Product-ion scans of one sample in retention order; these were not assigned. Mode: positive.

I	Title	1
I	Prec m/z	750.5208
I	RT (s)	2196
Product m/z    Intensity
70.0652        3
86.0961        2
87.0553        5
88.0758        100
89.0789        4
495.2664       5
496.2683       1
551.3292       12
552.3331       6
607.3912       17
608.3941       8
609.3972       1
617.5145       1
663.4538       9
664.4601       3
685.4370       27
686.4394       10
687.4423       2
$$$$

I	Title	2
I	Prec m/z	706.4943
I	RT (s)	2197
Product m/z    Intensity
439.2028       5
440.2059       1
495.2664       53
496.2700       17
497.2749       3
551.3293       100
552.3325       34
553.3355       7
607.3916       82
608.3958       36
609.3976       7
610.4044       1
663.4543       29
664.4583       14
665.4615       3
$$$$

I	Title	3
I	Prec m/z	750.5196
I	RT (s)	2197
Product m/z    Intensity
70.0650        2
86.0963        2
87.0554        10
88.0758        100
89.0794        5
495.2663       6
496.2684       3
551.3289       16
552.3322       6
553.3359       2
607.3925       20
608.3957       8
609.3959       2
663.4536       9
664.4576       4
685.4359       34
686.4395       18
687.4437       3
$$$$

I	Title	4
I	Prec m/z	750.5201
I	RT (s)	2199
Product m/z    Intensity
70.0650        3
86.0968        2
87.0553        6
88.0759        100
89.0793        6
495.2671       5
496.2711       2
551.3298       15
552.3336       5
607.3922       19
608.3951       8
609.3994       1
617.5109       1
663.4543       10
664.4598       5
685.4368       47
686.4396       20
687.4440       3
$$$$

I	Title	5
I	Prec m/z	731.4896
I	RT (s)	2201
Product m/z    Intensity
69.0446        100
70.0482        4
74.0600        13
74.0965        21
495.2662       3
497.2797       7
498.2845       1
551.3282       6
552.3318       2
607.3915       6
608.3994       2
663.4529       2
685.4360       5
686.4399       78
687.4424       98
688.4451       36
689.4515       7
729.5856       53
$$$$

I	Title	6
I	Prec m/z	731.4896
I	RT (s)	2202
Product m/z    Intensity
69.0447        100
70.0475        3
74.0599        11
74.0965        18
495.2663       4
497.2790       4
551.3297       7
552.3332       2
607.3944       5
608.3946       3
663.4548       3
665.4364       2
685.4361       5
686.4393       81
687.4431       86
688.4463       41
689.4483       7
729.5858       59
$$$$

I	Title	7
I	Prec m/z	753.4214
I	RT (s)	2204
Product m/z    Intensity
70.0656        4
87.0555        2
88.0757        97
89.0786        6
94.0652        3
495.2652       7
496.2710       3
551.3286       11
552.3326       6
607.3922       15
608.3950       10
609.3983       3
663.4554       7
664.4575       5
685.4364       100
686.4399       48
687.4421       11
688.4451       2
$$$$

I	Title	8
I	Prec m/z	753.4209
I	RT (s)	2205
Product m/z    Intensity
70.0650        2
87.0553        3
88.0759        90
89.0795        7
94.0655        3
495.2661       5
496.2697       2
551.3293       15
552.3333       7
553.3344       2
607.3929       14
608.3951       9
609.3987       2
663.4533       5
664.4576       6
685.4368       100
686.4408       42
687.4431       10
$$$$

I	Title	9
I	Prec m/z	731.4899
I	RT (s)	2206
Product m/z    Intensity
69.0448        100
70.0416        1
70.0482        3
74.0599        10
74.0964        24
495.2682       2
497.2792       7
498.2801       2
551.3301       5
607.3903       4
608.3953       2
663.4563       2
685.4388       4
686.4399       67
687.4436       83
688.4464       31
689.4495       5
729.5870       39
$$$$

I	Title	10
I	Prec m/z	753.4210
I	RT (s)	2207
Product m/z    Intensity
70.0647        2
87.0550        3
88.0758        78
89.0791        4
94.0655        2
495.2677       5
496.2695       2
551.3289       10
552.3328       6
607.3917       13
608.3956       9
609.3990       2
663.4547       6
664.4579       5
685.4365       100
686.4399       41
687.4434       11
688.4418       2
$$$$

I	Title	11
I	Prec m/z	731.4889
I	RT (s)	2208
Product m/z    Intensity
69.0447        100
70.0481        4
74.0599        13
74.0962        22
495.2660       2
497.2792       6
498.2822       2
551.3254       2
597.4166       2
607.3922       7
608.3994       2
663.4528       2
685.4361       4
686.4402       73
687.4428       86
688.4462       38
689.4494       5
729.5847       44
$$$$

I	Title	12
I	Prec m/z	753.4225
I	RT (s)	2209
Product m/z    Intensity
70.0648        2
87.0553        2
88.0757        91
89.0791        5
495.2680       5
496.2691       2
551.3291       10
552.3325       6
607.3920       12
608.3956       9
609.3980       3
663.4529       6
664.4565       5
665.4630       1
685.4364       100
686.4395       47
687.4433       9
688.4456       2
$$$$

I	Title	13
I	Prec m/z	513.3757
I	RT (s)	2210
Product m/z    Intensity
344.1818       22
345.1905       83
346.1927       13
347.1849       10
392.3320       40
393.3355       22
394.3388       5
406.3508       4
407.3524       3
420.3641       18
421.3664       8
422.3722       5
434.3788       14
435.3812       10
448.3929       3
473.3784       4
511.3984       4
513.3776       100
$$$$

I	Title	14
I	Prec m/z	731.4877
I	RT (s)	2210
Product m/z    Intensity
69.0446        100
70.0477        4
74.0600        14
74.0965        24
495.2650       2
496.2690       2
497.2795       6
498.2843       3
551.3297       5
597.4146       2
607.3916       6
608.3977       2
685.4352       5
686.4394       76
687.4428       93
688.4454       33
689.4508       5
729.5857       44
$$$$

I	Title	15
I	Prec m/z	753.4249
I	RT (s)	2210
Product m/z    Intensity
70.0653        2
87.0549        2
88.0758        82
89.0789        4
94.0652        2
495.2650       5
496.2712       3
551.3292       11
552.3328       7
607.3914       12
608.3958       8
609.3990       2
663.4536       6
664.4568       5
685.4364       100
686.4396       46
687.4443       11
688.4423       2
$$$$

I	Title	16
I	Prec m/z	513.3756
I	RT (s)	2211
Product m/z    Intensity
89.0608        2
295.2054       3
344.1808       16
345.1900       90
346.1927       14
347.1862       7
392.3319       31
393.3355       20
394.3387       5
406.3479       7
420.3638       15
421.3690       9
422.3750       3
434.3774       9
435.3818       8
436.3879       2
448.3922       2
513.3778       100
$$$$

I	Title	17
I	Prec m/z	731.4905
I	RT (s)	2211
Product m/z    Intensity
69.0447        100
70.0482        4
74.0601        11
74.0965        22
495.2688       3
497.2804       5
551.3285       5
552.3331       2
597.4115       2
607.3921       5
608.3928       3
663.4537       2
685.4364       4
686.4396       69
687.4432       85
688.4465       31
689.4507       4
729.5857       33
$$$$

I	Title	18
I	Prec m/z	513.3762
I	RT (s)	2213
Product m/z    Intensity
89.0592        2
327.1796       2
344.1820       18
345.1897       84
346.1927       15
347.1859       7
392.3313       22
393.3360       11
394.3396       3
406.3519       5
407.3495       3
420.3628       7
421.3679       3
434.3795       5
435.3823       5
448.3944       3
449.3981       2
513.3784       100
$$$$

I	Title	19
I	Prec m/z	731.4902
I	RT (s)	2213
Product m/z    Intensity
69.0447        100
70.0484        4
74.0600        11
74.0964        25
441.2161       2
495.2682       3
497.2810       6
551.3297       4
552.3341       3
597.4144       3
607.3912       6
663.4548       2
685.4366       5
686.4400       80
687.4434       86
688.4457       37
689.4481       7
729.5866       41
$$$$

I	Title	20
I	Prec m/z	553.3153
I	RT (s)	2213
Product m/z    Intensity
214.8893       10
216.8854       4
216.9420       4
273.1807       2
327.2277       7
335.1456       2
353.1566       3
367.1175       5
385.1293       100
386.1328       27
387.1278       52
387.2510       2
388.1310       9
389.1266       5
389.2127       3
550.6279       10
551.6317       5
553.3185       52
$$$$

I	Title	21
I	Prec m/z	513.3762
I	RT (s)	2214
Product m/z    Intensity
295.2067       2
327.1777       2
344.1823       14
345.1892       82
346.1926       15
347.1862       8
348.1894       3
392.3317       12
393.3353       9
406.3448       4
407.3500       2
420.3635       7
421.3676       3
434.3786       6
435.3822       4
448.3987       1
475.3954       2
513.3779       100
$$$$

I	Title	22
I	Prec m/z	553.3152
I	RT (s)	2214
Product m/z    Intensity
214.8905       8
216.8852       4
216.9416       5
273.1811       4
327.2290       5
367.1196       3
369.1163       3
384.1212       4
385.1299       100
386.1320       28
387.1277       58
387.2566       4
388.1296       12
389.1287       3
389.2137       3
550.6279       8
551.6340       7
553.3173       55
$$$$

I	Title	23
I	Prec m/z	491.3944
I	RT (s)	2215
Product m/z    Intensity
57.0704        2
61.0109        6
71.0857        18
83.0858        1
85.1010        10
162.1272       2
204.1758       5
229.1992       100
230.2019       21
231.1943       3
231.2043       2
242.1538       4
246.2250       2
334.2525       3
348.2661       7
366.2794       5
368.2956       2
380.2957       2
$$$$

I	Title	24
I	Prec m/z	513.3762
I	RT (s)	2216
Product m/z    Intensity
327.1797       2
344.1817       16
345.1896       89
346.1928       19
347.1874       9
348.1867       2
392.3316       13
393.3353       7
394.3360       2
406.3455       2
407.3478       2
420.3629       5
421.3662       3
434.3791       6
435.3825       3
436.3879       2
471.3633       1
513.3781       100
$$$$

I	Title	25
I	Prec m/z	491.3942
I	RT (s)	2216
Product m/z    Intensity
61.0109        6
71.0858        12
85.1010        9
162.1291       2
190.1583       2
204.1728       2
222.1284       2
229.1988       100
230.2021       19
231.1950       6
242.1525       2
246.2223       2
348.2698       3
363.1727       2
366.2790       6
368.2948       3
405.3041       2
489.4164       2
$$$$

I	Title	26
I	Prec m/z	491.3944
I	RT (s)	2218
Product m/z    Intensity
57.0699        2
61.0107        5
71.0854        13
75.0263        2
85.1014        10
86.1043        1
97.1001        1
176.1438       1
190.1589       1
204.1750       2
218.1904       1
229.1990       100
230.2017       13
231.1941       5
242.1537       1
348.2679       2
366.2802       2
368.2928       1
$$$$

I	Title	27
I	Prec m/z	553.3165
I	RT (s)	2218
Product m/z    Intensity
214.8902       6
216.8856       1
216.9421       3
229.2005       2
305.1972       1
335.1474       3
337.1469       2
367.1190       2
384.1213       3
385.1292       100
386.1321       19
387.1276       50
388.1305       8
389.1227       3
389.2137       3
550.6298       4
551.6308       3
553.3171       50
$$$$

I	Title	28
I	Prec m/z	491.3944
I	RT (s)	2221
Product m/z    Intensity
57.0698        1
61.0105        4
71.0855        12
85.1012        10
162.1275       1
229.1989       100
230.2025       18
231.1951       6
242.1545       1
348.2696       2
350.2851       1
366.2779       2
368.2955       2
$$$$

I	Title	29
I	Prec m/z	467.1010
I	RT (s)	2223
Product m/z    Intensity
69.0693        2
71.0855        3
85.1016        3
89.0601        2
95.0849        2
101.0697       2
212.2371       8
226.2539       7
240.2697       4
343.0121       2
353.0902       2
361.0306       3
378.4117       3
380.4259       17
381.4266       6
465.4065       2
465.4307       6
467.1030       100
$$$$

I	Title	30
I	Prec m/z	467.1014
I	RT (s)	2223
Product m/z    Intensity
71.0859        2
83.0849        3
85.1004        3
89.0599        3
97.1008        2
101.0710       1
212.2374       9
226.2537       7
310.3494       2
353.0862       2
361.0263       3
378.4094       2
380.4246       12
381.4295       5
424.4519       1
425.4562       2
465.4299       3
467.1020       100
$$$$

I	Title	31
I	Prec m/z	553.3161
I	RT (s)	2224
Product m/z    Intensity
214.8892       3
216.8851       2
216.9430       2
218.9400       2
335.1459       4
353.1591       2
367.1184       3
369.1174       2
384.1216       3
385.1294       100
386.1322       20
387.1277       50
388.1304       9
389.1261       3
389.2145       1
550.6284       3
551.6318       2
553.3177       53
$$$$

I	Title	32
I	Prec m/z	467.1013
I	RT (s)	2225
Product m/z    Intensity
69.0697        4
71.0856        3
73.0459        2
85.1016        3
101.0714       4
198.9957       2
212.2377       8
226.2530       10
227.2537       2
240.2700       3
254.2828       3
353.0842       2
361.0253       4
378.4063       2
380.4253       24
381.4327       2
465.4256       6
467.1026       100
$$$$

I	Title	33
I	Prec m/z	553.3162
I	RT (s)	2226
Product m/z    Intensity
214.8899       4
216.9417       3
229.1995       2
305.1976       2
335.1470       3
353.1586       2
367.1191       3
369.1169       2
384.1229       3
385.1295       100
386.1328       21
387.1278       50
388.1301       9
389.1254       3
389.2157       1
550.6292       2
551.6342       2
553.3176       61
$$$$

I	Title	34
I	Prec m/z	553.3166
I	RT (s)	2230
Product m/z    Intensity
214.8893       4
216.9412       2
218.9401       1
305.1958       1
335.1460       3
337.1443       1
353.1590       2
367.1201       2
369.1197       1
384.1217       3
385.1295       100
386.1331       19
387.1276       48
388.1310       8
389.1247       2
550.6293       3
551.6321       2
553.3179       57
$$$$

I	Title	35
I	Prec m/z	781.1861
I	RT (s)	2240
Product m/z    Intensity
115.0865       10
122.0962       12
124.0868       5
226.9523       12
242.9249       5
299.0620       10
301.0598       5
345.1892       8
355.0708       18
356.0712       17
357.0685       25
358.0685       8
361.0273       6
513.3777       100
514.3810       29
515.3739       7
607.3879       6
781.1883       86
$$$$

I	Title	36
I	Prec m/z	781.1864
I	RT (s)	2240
Product m/z    Intensity
115.0870       8
122.0965       4
223.0648       7
226.9503       9
281.0545       6
299.0623       10
300.0632       6
301.0612       6
355.0710       18
356.0721       13
357.0690       19
358.0702       10
359.0301       8
361.0250       7
513.3776       74
514.3799       20
515.3748       5
781.1890       100
$$$$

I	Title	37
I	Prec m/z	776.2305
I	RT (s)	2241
Product m/z    Intensity
115.0870       11
223.0642       23
266.9992       8
281.0524       16
285.0106       11
299.0622       37
300.0618       8
341.0183       13
355.0702       100
356.0711       34
357.0693       23
359.0292       38
360.0295       9
371.1015       26
372.1007       10
429.0901       20
773.6113       9
774.6170       10
$$$$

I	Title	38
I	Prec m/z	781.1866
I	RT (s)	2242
Product m/z    Intensity
115.0866       4
223.0641       4
226.9524       6
299.0617       6
300.0630       3
355.0697       16
356.0710       11
357.0693       16
358.0691       7
359.0280       5
360.0294       4
361.0268       5
371.1009       4
372.1025       4
373.0999       3
513.3775       34
514.3817       11
781.1884       100
$$$$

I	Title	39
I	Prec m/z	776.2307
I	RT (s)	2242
Product m/z    Intensity
223.0641       18
267.0002       7
281.0523       12
285.0096       10
297.0832       8
299.0622       30
300.0634       7
341.0183       13
355.0703       100
356.0713       32
357.0689       18
359.0287       27
360.0286       10
371.1023       18
372.1026       8
429.0891       19
430.0898       7
773.6123       10
$$$$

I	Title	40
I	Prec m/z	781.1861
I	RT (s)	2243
Product m/z    Intensity
115.0868       3
223.0645       4
285.0088       3
299.0621       5
300.0619       3
301.0595       5
355.0708       13
356.0705       11
357.0688       15
358.0680       6
359.0295       5
360.0298       4
361.0275       4
373.1007       3
431.0852       3
513.3785       22
514.3802       6
781.1889       100
$$$$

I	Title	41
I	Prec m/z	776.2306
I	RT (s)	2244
Product m/z    Intensity
115.0869       7
223.0643       20
281.0514       17
285.0104       10
299.0623       31
300.0623       8
341.0189       15
355.0705       100
356.0715       33
357.0684       20
359.0295       31
360.0303       11
361.0277       7
371.1017       22
372.1024       8
429.0897       22
430.0900       9
773.6129       10
$$$$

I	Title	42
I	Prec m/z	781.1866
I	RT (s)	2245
Product m/z    Intensity
223.0641       5
281.0517       3
299.0616       3
300.0635       4
301.0595       3
355.0705       12
356.0710       10
357.0691       13
358.0683       5
359.0288       4
360.0287       4
361.0282       4
372.1020       4
373.1001       3
431.0882       3
513.3772       17
514.3808       5
781.1893       100
$$$$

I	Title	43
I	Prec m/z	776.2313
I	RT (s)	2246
Product m/z    Intensity
223.0640       20
266.9989       7
281.0518       15
285.0106       12
297.0833       8
299.0624       27
341.0182       13
355.0706       100
356.0711       34
357.0688       19
359.0289       30
360.0305       10
371.1014       23
372.1035       9
429.0894       20
430.0906       9
773.6114       12
774.6148       8
$$$$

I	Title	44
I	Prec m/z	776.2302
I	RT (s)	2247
Product m/z    Intensity
223.0642       20
281.0524       13
285.0099       11
297.0832       8
299.0622       32
300.0634       9
341.0185       11
355.0705       100
356.0714       30
357.0690       18
359.0286       29
360.0294       9
371.1016       22
372.1024       9
429.0896       19
430.0901       8
773.6129       15
774.6166       9
$$$$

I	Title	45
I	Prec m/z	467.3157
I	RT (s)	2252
Product m/z    Intensity
58.0644        5
72.0798        5
89.0605        5
90.9770        9
129.9876       5
212.2370       47
226.2535       50
227.2567       5
240.2704       10
324.3618       7
378.4107       11
379.4135       6
380.4255       100
381.4293       26
424.4530       6
465.3911       5
465.4278       24
467.3174       53
$$$$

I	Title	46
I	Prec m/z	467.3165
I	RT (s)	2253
Product m/z    Intensity
69.0701        9
71.0849        9
83.0873        7
85.1007        12
90.9762        6
109.1011       6
212.2382       40
213.2404       6
226.2528       39
254.2840       9
268.2985       6
310.3464       6
324.3662       7
378.4087       11
380.4254       86
381.4298       24
465.4280       17
467.3167       100
$$$$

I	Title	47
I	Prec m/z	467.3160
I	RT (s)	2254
Product m/z    Intensity
58.0655        5
69.0696        3
71.0861        9
85.1009        4
101.0705       4
210.2239       5
212.2375       28
213.2434       6
226.2531       22
254.2853       2
324.3621       3
378.4121       7
380.4256       58
381.4285       13
424.4531       4
425.2931       2
465.4288       8
467.3166       100
$$$$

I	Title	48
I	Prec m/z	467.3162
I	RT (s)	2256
Product m/z    Intensity
57.0697        2
58.0661        2
69.0693        2
83.0860        2
89.0593        2
90.9761        2
101.0698       3
212.2372       13
215.0358       2
226.2527       11
227.2557       3
240.2684       3
254.2840       2
378.4090       3
380.4255       26
381.4276       5
465.4284       6
467.3172       100
$$$$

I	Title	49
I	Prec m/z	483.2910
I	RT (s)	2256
Product m/z    Intensity
85.1009        5
90.9772        12
101.0700       8
133.0861       11
144.9980       7
159.0098       18
313.3198       10
382.4392       5
397.2735       8
398.2796       6
441.4162       4
443.3334       10
444.3354       7
445.3447       4
446.4317       5
480.3838       4
480.4464       100
481.4540       17
$$$$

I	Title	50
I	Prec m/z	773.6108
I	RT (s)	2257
Product m/z    Intensity
115.0873       8
223.0637       6
226.9516       7
267.0000       4
281.0535       2
298.9745       3
299.0630       7
341.0178       4
355.0700       17
356.0698       6
357.0657       4
359.0281       6
362.9279       2
429.0894       3
430.0912       3
641.5136       3
771.6298       3
773.6118       100
$$$$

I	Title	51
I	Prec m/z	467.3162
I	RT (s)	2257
Product m/z    Intensity
58.0652        2
71.0859        2
81.0702        2
85.1007        2
89.0591        2
90.9760        2
212.2383       14
213.2424       1
215.0360       4
226.2524       7
240.2726       1
310.3438       1
378.4083       2
380.4262       30
381.4317       3
424.4502       2
465.4264       4
467.3174       100
$$$$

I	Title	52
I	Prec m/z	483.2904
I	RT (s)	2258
Product m/z    Intensity
89.0603        10
90.9769        20
101.0691       7
109.0258       9
159.0087       40
189.0152       6
235.1300       5
247.2426       6
313.3239       10
347.2987       7
396.2673       6
397.2741       28
398.2805       15
443.3303       7
445.3445       14
480.4491       100
481.3551       5
481.4496       13
$$$$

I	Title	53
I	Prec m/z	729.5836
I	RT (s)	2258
Product m/z    Intensity
69.0446        7
85.1013        1
90.9775        2
101.0704       2
211.0879       4
226.9532       2
237.0809       2
327.2277       1
421.4160       2
467.3155       2
525.3361       1
527.4112       2
685.4356       23
686.4397       36
687.4415       16
688.4502       2
727.6064       4
729.5862       100
$$$$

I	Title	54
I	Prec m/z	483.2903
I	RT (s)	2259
Product m/z    Intensity
69.0446        8
90.9779        13
101.0709       19
144.9999       11
159.0089       67
267.1769       9
281.0070       8
314.3228       11
347.2915       10
397.2767       53
398.2800       15
441.3146       10
445.3504       9
447.3459       10
479.4452       7
480.4474       100
481.3507       8
481.4512       23
$$$$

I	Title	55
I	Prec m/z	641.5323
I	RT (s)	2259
Product m/z    Intensity
81.0300        1
90.9760        1
101.0736       1
211.0872       2
230.9845       1
283.2630       9
284.2675       2
309.2787       1
311.2946       1
360.0001       1
467.3202       2
507.3638       2
509.3678       1
573.4145       1
575.3705       2
639.4985       1
639.5696       1
641.5334       100
$$$$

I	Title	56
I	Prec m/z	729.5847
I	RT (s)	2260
Product m/z    Intensity
69.0443        4
101.0709       1
117.0933       2
211.0876       2
226.9539       1
237.0782       2
277.1043       1
309.2782       2
355.0685       2
457.3253       1
498.3864       1
529.3661       2
685.4352       24
686.4395       31
687.4436       9
727.5457       2
727.6064       4
729.5864       100
$$$$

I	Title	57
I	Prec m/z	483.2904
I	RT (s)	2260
Product m/z    Intensity
85.1024        15
101.0708       16
145.0001       23
158.0017       12
158.9669       11
159.0088       59
160.0117       11
213.0109       11
314.3244       10
395.3361       8
397.2747       34
398.2812       9
442.4099       8
443.3315       11
446.4324       10
451.3508       8
480.4491       100
481.4520       33
$$$$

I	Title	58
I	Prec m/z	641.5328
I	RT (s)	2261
Product m/z    Intensity
57.0696        1
85.1001        1
101.0710       1
135.0031       1
141.1637       1
226.9533       1
235.1712       1
283.2636       10
284.2672       2
301.2147       1
311.2985       1
379.1684       1
467.3199       2
468.3208       1
486.3691       1
507.3657       2
573.4137       1
641.5331       100
$$$$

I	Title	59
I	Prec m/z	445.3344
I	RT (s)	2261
Product m/z    Intensity
80.9480        10
85.1018        12
89.0054        11
90.9762        27
106.9508       47
158.9641       11
174.9373       12
198.9969       14
213.2414       14
226.2534       12
226.9485       12
228.1373       11
268.3011       11
381.4308       12
382.4301       64
406.3116       11
443.2986       18
443.3367       100
$$$$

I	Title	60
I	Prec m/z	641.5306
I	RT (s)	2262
Product m/z    Intensity
71.0870        1
85.1012        1
89.0584        1
211.0905       1
226.9503       1
283.2644       6
284.2647       1
308.2970       1
329.0230       1
379.1760       1
409.1331       1
467.3194       1
505.3485       1
507.3702       1
508.3727       1
571.4412       1
573.4112       1
641.5333       100
$$$$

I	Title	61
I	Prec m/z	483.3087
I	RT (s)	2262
Product m/z    Intensity
133.0869       8
159.0079       46
160.0140       7
189.0746       9
213.0126       13
313.3217       17
314.3266       9
347.2191       8
397.2725       20
398.2809       10
441.4113       11
445.3494       8
480.4154       9
480.4486       100
481.3511       7
481.3708       7
481.4524       17
483.3084       10
$$$$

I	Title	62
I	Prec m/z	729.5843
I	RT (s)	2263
Product m/z    Intensity
69.0441        3
127.1462       1
132.9864       1
211.0859       1
217.0811       1
226.9522       3
242.9261       2
361.1837       1
413.3617       1
467.3190       1
529.3709       3
685.4365       17
686.4396       20
687.4422       5
688.4483       1
726.7006       1
727.6163       2
729.5857       100
$$$$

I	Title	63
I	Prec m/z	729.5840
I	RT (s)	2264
Product m/z    Intensity
69.0448        5
89.0594        1
101.0716       2
226.9515       2
242.9255       1
256.9665       1
309.2863       1
311.2940       1
447.2976       1
457.3275       1
467.3179       1
513.3750       1
529.3621       1
685.4361       19
686.4401       25
687.4420       8
727.6032       2
729.5866       100
$$$$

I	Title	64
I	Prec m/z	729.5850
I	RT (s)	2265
Product m/z    Intensity
69.0448        4
85.1019        1
90.9770        2
101.0708       2
211.0855       1
223.0633       1
226.9507       2
457.3257       1
467.3161       1
513.3774       1
531.3616       1
661.4962       1
685.4348       13
686.4402       16
687.4451       5
688.4479       1
727.6118       2
729.5867       100
$$$$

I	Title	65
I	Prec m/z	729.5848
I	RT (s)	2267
Product m/z    Intensity
69.0443        1
101.0709       1
158.9715       1
226.9515       3
233.1758       1
256.9637       1
433.2758       1
457.3335       1
531.3670       1
533.3849       1
547.3658       1
685.4352       13
686.4390       15
687.4401       4
688.4501       1
727.5043       1
727.6097       2
729.5867       100
$$$$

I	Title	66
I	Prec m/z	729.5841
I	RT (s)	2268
Product m/z    Intensity
69.0446        2
89.0598        1
207.0306       1
211.0874       1
226.9513       3
252.1626       1
327.2255       1
457.3281       1
467.3174       1
533.3827       1
534.3824       1
547.3597       1
685.4382       10
686.4420       13
687.4428       4
688.4509       1
727.6032       1
729.5859       100
$$$$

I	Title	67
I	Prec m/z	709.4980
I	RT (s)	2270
Product m/z    Intensity
85.1010        2
90.9775        7
103.0756       3
211.0876       4
226.9524       6
230.9839       2
327.2068       5
327.2328       3
495.2683       3
551.3291       8
552.3311       5
573.4103       13
574.4152       4
607.3965       5
608.3951       4
641.5116       100
642.5164       39
643.5192       12
$$$$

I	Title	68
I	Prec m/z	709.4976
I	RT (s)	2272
Product m/z    Intensity
90.9770        9
226.9509       3
229.1990       4
298.9746       3
327.2021       4
327.2279       4
416.0597       4
495.2668       7
551.3343       3
552.3328       6
573.4146       14
574.4155       4
607.3960       3
641.5129       100
642.5163       40
643.5154       12
644.5195       3
664.4551       3
$$$$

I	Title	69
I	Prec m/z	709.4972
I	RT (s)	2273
Product m/z    Intensity
89.0591        3
90.9769        3
158.9655       3
211.0877       3
226.9521       3
270.9797       3
325.2125       2
327.0324       3
414.0612       2
495.2613       3
551.3240       2
573.4130       13
574.4197       7
607.3920       5
641.5117       100
642.5161       45
643.5200       11
644.5197       2
$$$$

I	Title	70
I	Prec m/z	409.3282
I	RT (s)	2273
Product m/z    Intensity
102.0733       23
102.1266       32
106.9731       24
132.9865       30
135.0029       73
162.9977       23
210.9046       33
226.9524       30
228.2325       100
229.2388       33
274.0502       23
275.2699       22
279.0900       27
302.9859       22
305.2124       30
371.1611       32
390.3752       22
409.3297       63
$$$$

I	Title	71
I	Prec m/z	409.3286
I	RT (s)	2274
Product m/z    Intensity
89.0605        28
90.9772        94
111.1171       27
135.0028       100
158.9654       34
187.0943       18
191.0308       23
202.0176       18
203.0681       25
228.2329       79
229.2388       20
239.1669       20
343.2356       21
366.3690       19
369.1295       25
371.1582       25
371.1708       23
409.3290       69
$$$$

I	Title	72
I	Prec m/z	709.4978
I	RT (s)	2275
Product m/z    Intensity
59.0488        2
89.0607        3
90.9773        10
101.0714       4
211.0860       3
226.9520       5
325.2106       3
327.2264       4
495.2654       3
551.3312       4
552.3343       3
573.4160       17
574.4144       3
578.4855       2
607.3926       3
641.5131       100
642.5139       53
643.5209       13
$$$$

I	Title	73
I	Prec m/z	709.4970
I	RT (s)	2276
Product m/z    Intensity
85.1008        2
90.9766        8
133.0874       3
164.0063       2
226.9523       3
229.1981       2
325.2095       2
327.2019       4
327.2253       2
495.2646       4
551.3306       3
573.4128       12
574.4166       4
607.3883       2
608.3965       2
641.5124       100
642.5159       44
643.5195       15
$$$$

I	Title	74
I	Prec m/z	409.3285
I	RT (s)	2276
Product m/z    Intensity
71.0850        19
74.0950        17
85.1021        18
90.9767        81
97.1027        16
106.9501       18
135.0035       88
136.9617       16
144.9991       17
204.0599       24
205.0822       24
228.2321       73
229.2337       22
262.0756       30
343.1793       18
343.2217       17
344.1364       23
409.3320       100
$$$$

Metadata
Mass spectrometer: maXis
Run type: blank
Title: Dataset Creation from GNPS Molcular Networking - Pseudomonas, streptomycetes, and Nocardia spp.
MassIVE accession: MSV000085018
